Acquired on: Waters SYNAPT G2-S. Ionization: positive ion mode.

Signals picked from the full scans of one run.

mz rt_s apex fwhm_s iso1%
214.918 287 7.1e2 121 -
197.916 287 5.7e2 53 -
135.993 287 5.7e2 181 -
123.044 287 5.2e2 25 -
373.149 287 4.6e2 28 -
246.895 287 4.2e2 20 -
125.987 290 1.6e3 270 -
167.071 290 1.5e3 16 -
114.972 290 1.1e3 169 -
349.090 290 1.0e3 12 -
101.941 290 5.8e2 153 -
177.902 290 2.9e2 73 -
185.929 290 2.7e2 36 -
236.939 294 1.8e3 96 -
165.091 294 1.4e3 23 -
209.929 294 1.1e3 156 -
131.951 294 1.1e3 170 -
523.083 294 8.2e2 23 -
367.135 294 4.6e2 53 -
250.955 294 4.1e2 81 -
219.929 294 3.5e2 28 -
166.959 294 3.0e2 35 -
174.129 294 2.6e2 48 -
385.147 298 1.5e3 25 -
261.132 298 2.7e2 48 -
218.929 302 1.9e3 100 -
289.103 302 1.7e3 16 -
142.967 302 1.4e3 181 -
158.962 302 1.3e3 206 -
286.921 302 9.9e2 129 -
144.993 302 6.7e2 126 -
287.918 302 5.4e2 77 -
150.915 302 4.6e2 129 -
203.071 302 4.5e2 25 -
425.176 302 3.9e2 23 -
285.882 302 3.2e2 44 -
210.112 302 2.6e2 43 -
173.931 302 2.6e2 56 -
112.957 307 1.7e3 201 -
223.908 307 6.9e2 81 -
270.911 307 6.1e2 64 -
237.935 307 5.7e2 113 -
192.923 307 5.1e2 48 -
266.916 307 5.0e2 53 -
222.111 307 3.2e2 28 -
167.918 310 1.9e3 104 -
407.167 310 1.9e3 16 -
192.949 310 1.8e3 119 11
235.170 310 1.0e3 33 -
421.110 310 9.1e2 16 -
220.113 310 4.7e2 164 -
149.907 310 4.5e2 133 -
247.892 310 4.3e2 71 -
309.084 310 4.2e2 31 -
127.979 310 3.5e2 23 -
210.928 310 2.4e2 28 -
117.935 315 1.2e3 158 -
309.937 315 9.8e2 97 18
290.858 315 7.0e2 89 -
111.969 315 5.6e2 93 -
279.865 315 4.3e2 64 -
188.938 315 4.2e2 64 -
307.860 315 3.9e2 41 -
130.967 318 1.8e3 169 -
297.167 318 1.7e3 28 -
233.079 318 1.2e3 25 -
475.122 318 1.0e3 36 -
222.960 318 6.8e2 53 -
567.798 318 5.7e2 25 -
213.922 318 5.5e2 51 -
140.995 318 4.2e2 61 -
288.923 318 3.5e2 97 -
179.991 318 3.4e2 56 -
357.843 318 2.8e2 56 -
325.056 318 2.2e2 20 -
223.095 322 1.9e3 20 -
141.959 322 1.4e3 182 -
239.060 322 1.1e3 40 -
209.940 322 1.1e3 108 -
153.024 322 7.0e2 31 -
124.957 322 5.9e2 177 -
270.907 322 5.0e2 129 -
441.172 322 4.1e2 33 -
219.932 322 3.7e2 25 -
262.858 322 2.3e2 31 -
126.972 326 1.9e3 206 -
151.923 326 1.8e3 186 -
181.933 326 1.5e3 88 -
250.900 326 1.3e3 104 -
299.127 326 1.0e3 25 -
138.990 326 6.3e2 64 -
210.035 326 5.6e2 36 -
193.918 326 4.7e2 133 -
556.304 326 2.8e2 25 -
191.941 330 2.0e3 169 -
401.176 330 1.7e3 16 -
377.086 330 1.3e3 20 -
473.198 330 1.3e3 12 -
163.075 330 1.1e3 23 -
269.911 330 1.1e3 84 -
159.957 330 9.5e2 215 -
227.126 330 4.8e2 20 -
201.887 330 3.1e2 71 -
160.098 330 2.2e2 51 -
247.095 335 8.1e2 20 -
305.187 335 5.9e2 36 -
567.300 335 4.7e2 64 -
227.885 335 4.0e2 76 -
138.965 335 3.9e2 61 -
425.143 338 8.4e2 76 -
259.132 338 5.9e2 13 -
407.171 338 5.9e2 20 -
246.893 338 4.3e2 31 -
110.009 338 3.5e2 106 -
211.131 343 7.0e2 28 -
282.222 343 4.4e2 113 -
451.194 343 3.1e2 28 -
125.097 346 1.7e3 12 -
201.128 346 1.6e3 66 -
345.188 346 1.1e3 25 -
203.107 350 1.6e3 53 -
221.116 350 1.1e3 28 -
253.141 350 9.8e2 12 -
237.937 350 6.9e2 32 -
205.122 350 6.8e2 36 -
383.132 350 5.2e2 33 -
440.168 354 1.9e3 12 -
128.063 354 1.8e3 17 -
197.132 354 1.8e3 40 -
141.071 354 1.8e3 17 -
467.190 354 1.8e3 25 -
143.086 354 1.7e3 45 -
157.102 354 1.5e3 37 -
117.070 354 1.3e3 20 -
129.069 354 1.3e3 25 -
245.117 354 8.8e2 49 -
209.938 354 6.1e2 28 -
180.102 358 1.2e3 49 -
293.139 358 1.1e3 28 -
423.162 358 8.9e2 20 -
193.133 358 5.7e2 141 -
124.087 358 5.3e2 45 -
191.071 358 5.0e2 37 -
225.111 363 1.6e3 12 -
401.177 363 1.6e3 20 -
427.157 363 1.5e3 36 -
387.162 363 1.3e3 40 -
236.168 363 9.7e2 37 -
131.086 366 1.6e3 78 -
247.094 366 1.6e3 20 -
385.147 366 1.5e3 44 -
279.157 366 1.4e3 66 -
239.165 366 9.8e2 29 -
309.167 366 6.6e2 25 -
145.065 371 1.7e3 15 -
219.138 371 1.6e3 61 -
311.146 371 1.3e3 45 -
537.266 371 1.2e3 78 -
277.106 371 7.8e2 29 -
205.159 375 2.0e3 16 -
151.112 375 1.9e3 37 -
161.097 375 1.7e3 37 -
105.071 375 1.7e3 49 -
325.128 375 1.4e3 16 -
187.148 375 1.4e3 41 -
415.194 375 1.4e3 29 -
115.055 375 1.1e3 86 -
140.994 375 5.4e2 29 -
280.096 375 4.5e2 72 -
195.138 378 1.9e3 54 -
297.221 378 1.7e3 37 -
305.136 378 1.5e3 37 -
177.128 378 1.4e3 62 -
135.118 378 1.4e3 66 -
107.086 378 1.3e3 78 -
381.189 378 1.2e3 49 -
415.192 378 1.2e3 58 -
185.133 378 9.1e2 58 -
527.244 378 8.0e2 24 -
383.167 383 1.9e3 25 -
119.086 383 1.7e3 69 -
189.091 383 1.6e3 41 -
281.172 383 1.5e3 44 -
232.997 383 1.4e3 86 -
171.118 383 9.7e2 61 -
261.148 383 8.5e2 20 -
393.224 383 8.0e2 64 -
375.107 383 7.3e2 37 -
187.113 383 7.2e2 69 -
289.106 387 1.5e3 41 -
400.269 387 1.4e3 24 -
343.136 387 1.4e3 34 -
221.154 387 1.1e3 58 -
441.175 387 1.1e3 17 -
217.123 387 1.1e3 32 -
154.967 387 7.5e2 49 -
141.019 387 6.4e2 57 -
109.102 392 1.5e3 58 -
481.204 392 1.5e3 46 -
161.133 392 1.4e3 69 -
